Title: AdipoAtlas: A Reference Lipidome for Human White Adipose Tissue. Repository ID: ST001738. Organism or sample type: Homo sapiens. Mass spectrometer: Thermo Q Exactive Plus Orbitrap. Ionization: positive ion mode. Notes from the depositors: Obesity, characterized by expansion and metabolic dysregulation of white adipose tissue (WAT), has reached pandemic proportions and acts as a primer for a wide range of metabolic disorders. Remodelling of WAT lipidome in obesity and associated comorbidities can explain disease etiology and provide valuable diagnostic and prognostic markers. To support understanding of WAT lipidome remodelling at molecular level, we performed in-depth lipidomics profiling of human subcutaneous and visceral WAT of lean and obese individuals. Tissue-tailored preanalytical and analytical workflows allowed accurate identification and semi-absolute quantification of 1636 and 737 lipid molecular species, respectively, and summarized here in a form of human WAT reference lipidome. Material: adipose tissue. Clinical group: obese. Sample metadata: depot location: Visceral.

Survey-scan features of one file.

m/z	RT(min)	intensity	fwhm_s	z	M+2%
158.027	0.03	1.3e7	2	-	-
236.071	0.06	5.4e6	4	-	-
157.975	0.09	2.0e7	3	-	-
157.975	0.12	2.1e7	2	-	-
158.972	0.15	4.1e6	27	-	-
159.970	0.16	8.5e6	9	-	-
175.985	0.16	6.9e6	27	-	-
158.012	0.16	4.9e6	18	-	-
157.975	0.19	2.2e7	12	1	39
198.185	0.28	5.0e6	35	-	-
157.975	0.36	2.1e7	6	-	-
159.970	0.38	7.9e6	15	-	-
199.001	0.41	4.3e7	31	1	39
199.999	0.41	5.3e6	25	1	21
181.028	0.41	4.7e6	6	1	-
229.010	0.50	8.2e6	6	1	9
874.786	0.57	1.5e7	4	1	-
902.817	0.57	6.3e6	4	1	-
872.770	0.57	6.2e6	4	1	-
901.805	0.57	4.1e6	5	-	-
446.400	0.59	3.5e8	2	1	5
429.373	0.59	3.2e8	2	1	3
610.541	0.59	1.8e7	3	1	-
876.802	0.59	1.5e7	4	1	16
420.332	0.59	1.4e7	2	1	-
612.557	0.59	1.3e7	3	1	7
663.454	0.59	1.3e7	3	1	10
427.358	0.59	1.1e7	2	1	18
638.572	0.59	9.8e6	3	1	12
636.557	0.59	9.6e6	3	1	-
848.771	0.59	9.6e6	4	1	-
444.384	0.59	8.4e6	2	1	12
431.352	0.59	8.3e6	2	1	-
419.352	0.59	7.8e6	2	1	-
584.525	0.59	7.4e6	3	1	-
415.357	0.59	6.7e6	3	1	8
846.755	0.59	6.2e6	4	1	-
900.802	0.59	6.0e6	4	-	-
820.739	0.59	5.6e6	5	1	-
391.284	0.59	5.4e6	3	1	-
432.383	0.59	5.3e6	2	1	-
440.353	0.59	5.0e6	2	1	-
577.519	0.59	4.9e6	3	1	-
165.091	0.59	4.7e6	2	-	-
641.582	0.59	4.6e6	4	1	-
822.755	0.59	4.4e6	5	1	15
608.525	0.59	4.3e6	3	1	-
680.480	0.59	4.2e6	3	1	-
401.342	0.59	4.0e6	2	1	-
428.389	0.59	4.0e6	3	1	-
279.159	0.60	6.3e7	3	1	-
382.368	0.60	5.9e7	4	1	3
234.185	0.60	2.0e7	3	1	-
205.086	0.60	1.8e7	6	1	-
445.368	0.60	1.2e7	5	1	-
484.473	0.60	1.1e7	4	1	-
294.207	0.60	8.3e6	5	1	-
482.457	0.60	8.3e6	4	1	-
462.394	0.60	7.0e6	3	1	-
556.530	0.60	5.7e6	4	1	-
538.520	0.60	5.3e6	3	1	-
301.141	0.60	4.2e6	2	1	-
648.630	0.60	4.1e6	2	1	-
644.510	0.60	4.0e6	4	1	-
464.446	0.60	4.0e6	4	1	-
267.172	0.62	1.6e7	6	-	-
428.410	0.63	1.2e7	4	1	-
444.405	0.63	1.2e7	4	1	-
369.352	0.70	2.9e7	5	1	4
446.399	0.72	8.6e7	3	1	4
430.377	0.72	3.9e7	2	1	-
382.368	0.72	2.8e7	3	1	-
415.212	0.72	2.7e7	3	1	3
277.201	0.72	1.9e7	3	1	-
299.183	0.72	6.5e6	3	1	-
462.394	0.72	4.3e6	3	-	-
205.080	0.73	8.5e7	3	1	5
338.342	0.73	4.2e7	3	1	3
207.159	0.73	3.9e7	5	1	4
316.212	0.73	2.7e7	5	1	-
432.238	0.73	2.1e7	2	1	3
294.228	0.73	1.7e7	3	1	-
234.185	0.73	1.5e7	3	1	5
171.138	0.73	1.3e7	3	1	-
428.410	0.73	1.2e7	4	1	-
224.186	0.73	1.1e7	4	1	-
444.405	0.73	9.8e6	5	1	-
430.381	0.73	7.7e6	3	-	-
484.473	0.73	7.4e6	4	1	-
394.353	0.73	6.8e6	3	1	-
482.457	0.73	5.3e6	3	1	-
235.181	0.73	5.2e6	4	1	13
438.343	0.73	4.9e6	4	1	21
223.118	0.73	4.8e6	6	1	-
350.327	0.73	4.7e6	3	1	25
179.064	0.73	4.6e6	3	-	-
251.185	0.73	4.4e6	6	1	17
380.337	0.73	4.3e6	3	1	-
228.196	0.74	4.2e7	8	1	-
214.180	0.76	4.9e6	9	1	-
173.107	0.76	8.0e6	6	1	-
172.072	0.77	1.4e7	8	1	-
487.361	0.77	1.1e7	2	-	-
473.345	0.77	8.4e6	2	-	-
312.202	0.77	7.8e6	8	1	-
229.141	0.77	7.4e6	5	1	-
487.324	0.77	6.8e6	2	-	-
468.390	0.77	6.0e6	5	1	-
438.379	0.77	5.9e6	5	-	-
317.157	0.77	5.1e6	2	-	-
443.334	0.77	4.8e6	2	-	-
424.363	0.77	4.4e6	5	1	-
312.290	0.78	2.4e7	7	1	2
298.274	0.78	1.0e7	8	1	-
482.405	0.78	8.1e6	5	1	-
526.395	0.78	4.4e6	5	1	-
526.432	0.82	7.8e6	5	1	-
512.416	0.82	7.2e6	5	1	-
570.421	0.82	5.6e6	5	1	-
644.510	0.83	1.2e7	5	1	8
173.079	0.83	1.0e7	8	1	-
356.228	0.83	6.8e6	6	1	-
301.293	0.83	5.3e6	7	-	-
209.138	0.83	4.8e6	7	1	11
159.970	0.83	4.4e6	11	-	-
498.400	0.83	4.1e6	5	1	-
151.097	0.84	3.9e7	8	1	-
195.123	0.86	1.6e8	8	1	1
217.105	0.86	3.1e7	8	1	-
212.149	0.86	9.5e6	8	1	5
570.458	0.86	7.6e6	6	1	6
168.123	0.86	7.0e6	9	-	-
556.442	0.86	6.7e6	5	1	-
614.448	0.86	5.9e6	6	1	-
240.181	0.86	4.6e6	8	-	-
211.012	0.86	3.9e6	11	-	-
542.427	0.86	3.9e6	6	1	-
206.139	0.87	4.6e6	8	1	-
356.186	0.89	2.0e7	6	1	-
288.290	0.89	1.5e7	9	1	-
600.468	0.89	3.8e6	7	1	-
200.997	0.90	9.0e6	14	-	-
372.223	0.90	8.4e6	5	1	-
326.086	0.90	8.3e6	7	1	34
658.474	0.90	4.7e6	7	1	9
348.211	0.94	7.5e6	14	-	-
358.187	0.94	6.2e6	6	1	-
369.352	0.97	3.8e6	6	-	-
163.098	0.98	4.1e6	2	-	-
239.149	1.01	9.9e7	8	1	1
256.175	1.01	4.3e7	9	1	1
261.131	1.01	3.5e7	4	1	-
284.207	1.01	5.6e6	4	1	-
416.249	1.02	6.2e6	4	1	-
192.160	1.03	1.9e7	9	1	-
277.105	1.03	6.3e6	3	-	-
746.526	1.03	5.9e6	3	1	8
570.548	1.03	5.2e6	8	1	-
702.500	1.03	4.7e6	4	1	-
759.588	1.03	4.4e6	8	1	7
163.098	1.07	4.0e6	5	-	-
300.202	1.12	7.1e7	6	1	1
283.175	1.12	2.8e7	6	1	1
246.207	1.12	4.8e6	7	1	-
305.157	1.14	1.6e7	3	1	-
217.105	1.14	3.9e6	3	-	-
202.180	1.15	6.9e7	5	-	-
358.201	1.15	9.0e6	5	1	3
806.562	1.15	8.8e6	9	1	11
202.180	1.21	6.6e7	5	1	-
311.185	1.21	4.9e6	3	1	-
428.249	1.21	4.6e6	15	-	-
273.084	1.24	4.9e6	5	1	-
167.107	1.24	4.0e6	14	1	-
344.228	1.25	5.4e7	6	1	1
349.183	1.25	9.6e6	5	1	-
159.028	1.25	5.0e6	3	1	-
269.088	1.25	4.5e6	5	-	-
227.175	1.25	3.9e6	14	-	-
256.208	1.29	2.1e7	9	1	-
380.229	1.29	6.5e6	3	1	-
327.201	1.29	5.7e6	10	1	-
245.194	1.29	5.6e6	5	1	-
255.212	1.29	4.8e6	9	-	-
266.173	1.30	4.2e6	5	-	-
244.191	1.33	4.1e7	5	-	-
226.180	1.33	3.1e7	5	1	-
200.997	1.34	9.9e6	10	-	-
472.276	1.34	5.6e6	10	-	-
163.098	1.40	4.5e6	3	-	-
388.254	1.44	3.6e7	7	1	2
192.160	1.44	1.3e7	13	1	-
157.975	1.44	1.3e7	17	-	-
286.274	1.44	1.2e7	8	-	-
200.997	1.44	9.5e6	13	-	-
200.145	1.44	8.3e6	7	1	-
282.279	1.44	5.9e6	8	-	-
159.970	1.44	4.9e6	13	-	-
151.098	1.47	4.2e6	21	-	-
393.210	1.51	5.4e6	5	1	-
